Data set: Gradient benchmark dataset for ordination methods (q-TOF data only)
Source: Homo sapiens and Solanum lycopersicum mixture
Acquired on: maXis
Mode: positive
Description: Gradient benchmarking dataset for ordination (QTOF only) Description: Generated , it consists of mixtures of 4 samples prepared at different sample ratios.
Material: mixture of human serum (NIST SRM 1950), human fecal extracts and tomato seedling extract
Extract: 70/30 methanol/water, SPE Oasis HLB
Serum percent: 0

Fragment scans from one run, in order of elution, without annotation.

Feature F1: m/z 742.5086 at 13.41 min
strong (>30%): 262.2544
medium (5-30%): 739.5423 696.5305 613.4307 535.4796 534.5001 516.4745 426.2233 416.2140 415.2162 414.2173 357.1909 356.1991 355.1988 354.1963 280.2630 277.1740 272.2594 263.2550 250.2514 204.0173 184.0761

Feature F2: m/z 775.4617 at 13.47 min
strong (>30%): 772.4934 469.2796 335.2585 307.2266
medium (5-30%): 773.4922 771.4929 649.4389 497.3196 493.2657 479.1937 470.2860 335.1474 333.1416 313.0718 308.2285 307.1173 304.1258 261.2208 233.1908 225.0416 184.0724 107.0866

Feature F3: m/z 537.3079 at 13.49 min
strong (>30%): 537.3126 311.2933 284.2941 283.2602 256.2629
medium (5-30%): 535.2733 302.3024 299.3063 282.2812 274.2738 262.2513
weak (<5%): 497.2767 312.2953 285.3001 280.2629 263.2531 251.2555 250.2472 161.1339 123.0815 109.0992 102.0912

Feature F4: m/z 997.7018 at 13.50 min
strong (>30%): 997.6987
medium (5-30%): 338.1726
weak (<5%): 995.6793 355.0889 349.2482 191.1395 175.1222

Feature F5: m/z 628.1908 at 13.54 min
strong (>30%): 359.0282 356.0712 355.0696 299.0609 285.0102 225.0433 223.0624
medium (5-30%): 429.0885 371.1017 360.0268 357.0687 341.0181 300.0633 287.0081 286.0099 281.0504 266.9982 226.0430 224.0639 207.0327 167.0541 149.0439

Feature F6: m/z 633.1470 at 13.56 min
strong (>30%): 633.1495
medium (5-30%): 357.0675 356.0703 355.0701 301.0583 223.0628
weak (<5%): 373.0959 361.0291 360.0282 359.0284 358.0663 300.0642 299.0601 287.0066 286.0099 285.0110 283.0460 267.0002 227.0382 226.0564 225.0459 224.0644

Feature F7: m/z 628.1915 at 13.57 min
strong (>30%): 356.0709 355.0693 299.0616 285.0098 225.0435 223.0638
medium (5-30%): 429.0892 371.1013 360.0271 359.0286 357.0681 341.0149 301.0600 300.0605 297.0820 286.0110 281.0502 266.9996 226.0432 224.0632 207.0325 167.0560

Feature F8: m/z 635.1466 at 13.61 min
strong (>30%): 635.1472 633.1495
weak (<5%): 575.2653 559.2743 520.4037 428.9985 359.0560 357.0666 301.0493 225.0563 133.1019

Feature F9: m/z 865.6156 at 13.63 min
strong (>30%): 865.6245
medium (5-30%): 520.5084 265.2740 264.2686
weak (<5%): 607.3038 606.5628 521.5211 369.3499 282.2780 275.2014 244.9868 184.0728 161.0586

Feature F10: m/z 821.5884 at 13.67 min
strong (>30%): 560.4996 256.1189 184.0768 176.9931 169.0514 164.9193 139.0380

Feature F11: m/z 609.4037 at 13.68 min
strong (>30%): 607.2906 547.2684
medium (5-30%): 548.2723 461.2332
weak (<5%): 549.2777 497.4206 460.2248

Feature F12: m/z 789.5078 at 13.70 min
strong (>30%): 789.5117 184.0725
medium (5-30%): 533.2679 497.3030 315.1925 185.0786 185.0536
weak (<5%): 582.2910 387.2789 143.0137

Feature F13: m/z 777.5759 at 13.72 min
strong (>30%): 777.5695
medium (5-30%): 721.4725 597.4916 342.2863 337.2723 184.0730 146.9874
weak (<5%): 722.4888 575.5085 360.2973 343.2725 335.2535 299.0715 278.2233 277.2116 263.2396 149.1281 141.0901

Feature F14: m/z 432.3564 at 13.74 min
strong (>30%): 191.1061 164.0848 151.0742
medium (5-30%): 205.1215 203.1063 192.1115 190.0970 189.0873 177.0808 152.0813
weak (<5%): 399.3347 204.1105 176.0782 175.1155 175.0795 145.1043 138.0715 125.1351 123.1146 121.0588 109.1014 105.0677

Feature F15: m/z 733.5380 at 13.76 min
strong (>30%): 733.5464 184.0724
medium (5-30%): 151.1146
weak (<5%): 731.5170 617.4411 474.2517 310.2619 309.2589 277.1741 239.1189 236.1327 205.1186 197.0804 162.9072

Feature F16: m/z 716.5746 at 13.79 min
strong (>30%): 537.5089 536.5012
medium (5-30%): 669.3975 593.4532 555.5029 554.5176 538.5023 518.5013 300.2878 283.2805 282.2773 273.2609 272.2556 264.2710 263.2503 262.2515 254.2522 253.1030 184.0725 149.1377 135.1136 109.1017

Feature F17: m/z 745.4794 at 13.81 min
strong (>30%): 745.4841 491.2594
medium (5-30%): 635.4565 619.4655 496.2979 495.2984 307.2276 253.0815 245.2306 209.0824 191.1619 184.0721 137.1281 135.1146 125.0157 119.0874
weak (<5%): 493.2355 473.9975 365.2157 333.1967 129.0560 98.0353

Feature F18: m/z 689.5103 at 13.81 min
strong (>30%): 689.5187
medium (5-30%): 687.4518 686.4357 565.3840 264.2630 185.1272 123.0396
weak (<5%): 467.2580 425.1776 375.0304 351.1111 258.0656 198.1363 177.1252 169.0234 155.0233 135.1177 120.0886

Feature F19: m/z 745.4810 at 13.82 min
strong (>30%): 745.4869
medium (5-30%): 496.2997 495.2965 492.2643 491.2601
weak (<5%): 743.5247 493.2775 491.2045 335.2386 313.2808 307.2273 306.2711 277.2146 233.1515 225.1660 204.0949 185.0712 184.0734 161.1292 159.1183 149.0944 105.0656

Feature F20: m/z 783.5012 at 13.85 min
strong (>30%): 783.4992 184.0732
medium (5-30%): 519.2908 505.2766 185.0773 146.9806
weak (<5%): 781.5609 780.5569 722.4771 597.4775 575.5182 520.2917 506.2846 321.2379 311.2544 261.2223 123.1188 107.0878

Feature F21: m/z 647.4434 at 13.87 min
strong (>30%): 647.4510 645.4929 391.2074 335.1822
medium (5-30%): 520.4042 392.2052 336.1820 313.2692 159.1134 148.9982 137.0592 95.0856
weak (<5%): 644.4614 519.4013 443.8434 282.2860 281.1429 277.1808 201.0408 169.0299 132.9907

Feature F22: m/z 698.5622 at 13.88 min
strong (>30%): 262.2528
medium (5-30%): 622.0240 573.4721 572.4705 571.4797 518.4874 500.4772 311.2561 280.2554 263.2572 261.2251 250.2521 239.2444 239.0940 189.1694 147.1154 133.0998 111.1025
weak (<5%): 519.5019 281.2612 123.0414 121.1006

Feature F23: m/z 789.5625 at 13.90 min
strong (>30%): 789.5638
medium (5-30%): 184.0732
weak (<5%): 786.6530 786.5488 770.5688 648.4407 647.4466 416.2816 415.2775 397.2740 358.2906 357.2776 335.2565 219.1342 215.8918 197.1030 185.0731

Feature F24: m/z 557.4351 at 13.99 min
strong (>30%): 557.4398
medium (5-30%): 555.3901 395.2767 256.2655 211.1454 211.0983 201.1598 199.1518 173.1324 157.0985 105.0682
weak (<5%): 317.0733 272.2603 255.1786 253.1373 239.1772 223.0968 204.1465 193.0820 170.9936 119.0864

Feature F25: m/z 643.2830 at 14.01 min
strong (>30%): 643.2892
weak (<5%): 641.4282 640.4091 583.2695 539.2416 389.2243 333.2064 309.1764 248.9572 237.1257 227.1284 189.1056 175.1466 173.1303

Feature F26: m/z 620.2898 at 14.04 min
strong (>30%): 562.2888 561.2852
medium (5-30%): 594.2784 593.2764 563.2924 558.0180 540.0062 533.2537 477.9896 461.2313 460.2239
weak (<5%): 589.2805 575.2659 505.2241 487.2499 475.9926 473.2337 462.2360 459.2186 455.9873 413.9742 393.9713

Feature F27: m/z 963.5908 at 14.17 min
strong (>30%): 963.6016
medium (5-30%): 683.3606 485.3687
weak (<5%): 802.5715 684.3614 673.2993 123.0397

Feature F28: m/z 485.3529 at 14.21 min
strong (>30%): 485.3578
medium (5-30%): 332.1509 311.0263 281.0936 256.2655 236.9910 227.0336 217.0242 216.0211 215.0438 208.9905 205.0199 203.0158 189.0048 188.9735 185.0126 170.9546 153.0145 151.0727 140.9933 136.1197 119.0516

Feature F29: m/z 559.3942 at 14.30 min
strong (>30%): 559.3945 303.1561 247.1296
medium (5-30%): 313.2673 304.1607 248.1373 165.0930
weak (<5%): 557.4304 314.2753 313.2043 281.1728 261.1821 149.1228 147.1098 137.1308 135.1168 123.0385

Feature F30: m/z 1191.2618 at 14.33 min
strong (>30%): 831.4495 498.3141 497.3091 335.2601
medium (5-30%): 834.4637 833.4554 832.4603 595.4691 571.2358 499.3193 410.1957 409.1913 407.1794 337.1510 336.2614 336.1580 335.1537 313.0926 261.2196
weak (<5%): 805.5044 199.0224 135.1168

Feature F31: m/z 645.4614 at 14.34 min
strong (>30%): 643.4916 643.2867 389.2350 333.2014 313.2717
medium (5-30%): 643.4310 517.3830 391.2577 334.2055 203.1903 201.1680 163.1473 147.1182

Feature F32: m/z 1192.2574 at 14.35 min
strong (>30%): 497.3125 335.2562
medium (5-30%): 834.4575 833.4475 833.3973 832.4471 831.4646 797.5095 595.4618 573.2394 555.2227 499.3217 498.3161 411.1956 410.1952 336.2727 336.1533 335.1535 262.2353 261.2165 145.0518 127.0417

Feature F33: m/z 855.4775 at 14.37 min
strong (>30%): 798.5172 797.5182
medium (5-30%): 853.6124 799.5334 798.4565 520.3036 519.2922 335.2474 283.0145 115.0419 104.9858
weak (<5%): 220.2165

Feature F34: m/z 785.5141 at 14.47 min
strong (>30%): 785.5192 184.0731
medium (5-30%): 782.5736 464.2877
weak (<5%): 519.2921 466.2706 208.0697 185.0751 184.0351 124.9982

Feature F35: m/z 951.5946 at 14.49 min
strong (>30%): 951.5977
medium (5-30%): 785.5184 780.5488 681.3386 216.1702 177.1150

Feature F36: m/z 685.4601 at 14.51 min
strong (>30%): 571.4172 405.2249 350.2017 350.1743 349.1934 264.2681 123.0426
medium (5-30%): 683.3132 571.4911 510.4753 406.2213 277.1740 256.1217 252.8457 249.1833 239.2109 235.1353 231.1192 191.1417 123.1177

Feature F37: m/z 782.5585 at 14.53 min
strong (>30%): 184.0728
medium (5-30%): 464.2830 185.0774 146.9807
weak (<5%): 782.5587 780.5569 722.4868 721.4595 598.4925 597.4791 575.5028 466.2729 465.2796 357.2818 356.1830 339.2639 302.1455 229.1621 208.0624 203.1421 161.1340 135.1153

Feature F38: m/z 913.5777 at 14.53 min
strong (>30%): 913.5852
medium (5-30%): 659.3417
weak (<5%): 911.5540 752.5288 659.3856 657.3459 223.0928

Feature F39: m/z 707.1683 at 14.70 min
strong (>30%): 707.1709
medium (5-30%): 361.0289 360.0266 357.0648 356.0743 355.0710 301.0569 299.0626 285.0090 225.0617 223.0614
weak (<5%): 663.4481 495.2616 431.0892 373.0967 372.0993 358.0636 300.0620 288.0195 287.0077 224.0646 184.0780

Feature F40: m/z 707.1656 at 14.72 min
strong (>30%): 707.1677
medium (5-30%): 361.0267 357.0688 356.0700 355.0690 299.0640 225.0574
weak (<5%): 495.2632 431.0863 373.1006 362.0294 360.0290 359.0712 359.0279 358.0692 301.0598 300.0627 287.0032 286.0099 285.0084 224.0646 223.0646

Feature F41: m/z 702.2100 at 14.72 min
strong (>30%): 359.0278 356.0712 355.0699 299.0609 285.0094 223.0629
medium (5-30%): 430.0905 429.0882 371.1004 361.0262 360.0281 357.0675 341.0176 301.0592 300.0622 297.0821 286.0092 281.0517 266.9985 225.0430 224.0652 149.0447

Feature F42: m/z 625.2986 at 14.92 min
strong (>30%): 622.0291
medium (5-30%): 623.0320 540.0056 477.9882
weak (<5%): 558.0153 541.0093 475.9909 455.9883 415.9723 413.9763 393.9719 331.9527

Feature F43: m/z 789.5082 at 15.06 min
strong (>30%): 789.5112 184.0724
medium (5-30%): 787.5344 534.2687 533.2703 512.2904 511.2862 486.2602 211.0953 185.0742 181.0945 148.0006 137.0336
weak (<5%): 655.4841 559.3851 483.2960 477.1351 237.1118 186.0760

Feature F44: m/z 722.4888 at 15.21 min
strong (>30%): 685.4352 551.3279 495.2642
medium (5-30%): 664.4495 663.4535 608.3920 607.3911 552.3301 496.2658 439.2023
weak (<5%): 686.4360 595.4752 553.3300 497.2745

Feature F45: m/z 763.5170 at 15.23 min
strong (>30%): 184.0731 101.0717
medium (5-30%): 653.4768 647.4167 495.2637 479.3211 457.2441 185.0744 100.1134
weak (<5%): 661.3301 649.4486 551.3298 535.3260 451.2164 186.0791

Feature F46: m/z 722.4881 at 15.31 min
strong (>30%): 685.4349 607.3895 551.3274 495.2661
medium (5-30%): 664.4547 663.4517 608.3947 553.3354 552.3308 496.2679 439.2018
weak (<5%): 686.4412 665.4559 609.3943 497.2682 440.2070

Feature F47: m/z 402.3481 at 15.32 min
strong (>30%): 262.0488 177.0892 138.0666 137.0580 136.0500
medium (5-30%): 402.3469 352.6792 291.0786 280.0764 279.0789 278.0823 271.1086 265.0742 264.0437 222.0167 191.1413 178.0939 150.0683 147.1165 121.0674 109.0623 108.0574

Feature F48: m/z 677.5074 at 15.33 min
strong (>30%): 677.5110 663.4528 607.3910 551.3295 495.2640 357.2779
medium (5-30%): 608.3920 590.4737 552.3290 496.2704 439.2028 435.2813 358.2807 339.2677 311.2707 247.1681 189.1613 163.1514
weak (<5%): 664.4534 283.2638 195.1384 175.1464

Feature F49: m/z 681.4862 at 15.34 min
strong (>30%): 663.4511 607.3924 552.3332 551.3290 496.2682 495.2657
medium (5-30%): 664.4551 609.3969 608.3901 553.3340 497.2707 440.2049 439.2019
weak (<5%): 679.5063 678.5156 665.4568 554.3414 441.2157 435.2820 383.1408 331.2594

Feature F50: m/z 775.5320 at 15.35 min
strong (>30%): 775.5276
medium (5-30%): 729.4474 665.5153 662.4969 607.3853 553.3362 552.3212 551.3360 542.2682 521.3132 496.2798 495.2917 433.1979 374.1964 311.2622 277.1772 210.1284 121.0967 117.0906 112.0893 111.0937

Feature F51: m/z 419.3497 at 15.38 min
strong (>30%): 153.0541
medium (5-30%): 419.3498 403.1992 352.6818 342.0144 278.0853 271.1099 262.0476 191.0747 154.0591 125.0569 123.0403
weak (<5%): 417.2602 404.2107 353.1783 309.0394 171.1136 163.1044 153.0249 151.1133 144.0565

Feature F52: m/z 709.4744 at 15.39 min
strong (>30%): 663.4536 608.3921 607.3890 552.3347 551.3272 496.2693 495.2660
medium (5-30%): 664.4561 647.4211 609.3908 598.4902 597.4863 553.3452 440.2083 439.2025
weak (<5%): 669.4550 665.4573 551.2415 497.2793 383.1408 335.2520 261.2208

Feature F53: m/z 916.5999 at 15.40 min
strong (>30%): 916.6120 659.3600
medium (5-30%): 914.6561 776.5436 753.5482 686.4295 685.4372 680.4700 660.3646 256.1709 255.0876 239.2314

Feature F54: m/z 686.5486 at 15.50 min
strong (>30%): 686.4368 685.4348
weak (<5%): 686.5592 686.2755 685.5537

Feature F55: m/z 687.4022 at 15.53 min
strong (>30%): 685.4343
weak (<5%): 685.5534

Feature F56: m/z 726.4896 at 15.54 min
strong (>30%): 686.4383 685.4346
medium (5-30%): 687.4408
weak (<5%): 608.3962 495.2681

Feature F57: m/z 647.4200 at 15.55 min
strong (>30%): 647.4211
medium (5-30%): 591.3670 535.2937 479.2334 423.1714 237.1085 149.1290 147.1205 107.0871
weak (<5%): 645.4897 535.1870 480.2422 367.0998 251.1389 229.1939 221.1123 199.1452 187.1478 175.1501 127.1136 113.0932

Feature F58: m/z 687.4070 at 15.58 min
strong (>30%): 685.4354
medium (5-30%): 685.5524

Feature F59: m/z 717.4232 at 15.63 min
strong (>30%): 703.4080 702.4028 670.4131 669.4026
medium (5-30%): 717.4246 704.4172 687.4026 672.4160 671.4100 613.3632 498.2913 497.2765 481.2452 425.1886 423.2102 417.3071 416.3092 414.2975 402.2802 339.2697 228.1489 161.1317

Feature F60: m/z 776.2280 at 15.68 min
strong (>30%): 359.0286 355.0682 299.0602 285.0105 223.0643
medium (5-30%): 445.1208 430.0946 429.0860 373.0903 372.0997 371.1012 361.0259 360.0291 357.0663 356.0698 341.0175 300.0613 286.0085 281.0506 225.0437 224.0614 167.0510

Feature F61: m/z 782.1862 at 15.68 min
strong (>30%): 782.1879
medium (5-30%): 432.0842 359.0278 358.0648 357.0704 356.0663 355.0695 301.0644 300.0628 299.0618 223.0641 184.0746
weak (<5%): 433.0891 431.0914 375.0918 361.0173 360.0253 359.0723 288.0121 287.0057 285.0076 225.0613

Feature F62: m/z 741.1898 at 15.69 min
strong (>30%): 415.0396 359.0295 300.0636 299.0609 281.0505 239.0967 225.0429 167.0531
medium (5-30%): 685.4390 648.4266 647.4219 639.3792 591.3604 583.3237 429.0899 360.0326 355.0678 344.9722 341.0146 301.0585 149.0441 147.0672

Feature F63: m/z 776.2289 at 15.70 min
strong (>30%): 359.0283 355.0692 299.0622 285.0093 223.0634
medium (5-30%): 430.0854 429.0879 373.0861 372.1044 371.1005 361.0283 360.0285 357.0687 356.0694 341.0171 301.0603 300.0619 286.0098 281.0508 225.0433 224.0653 167.0551
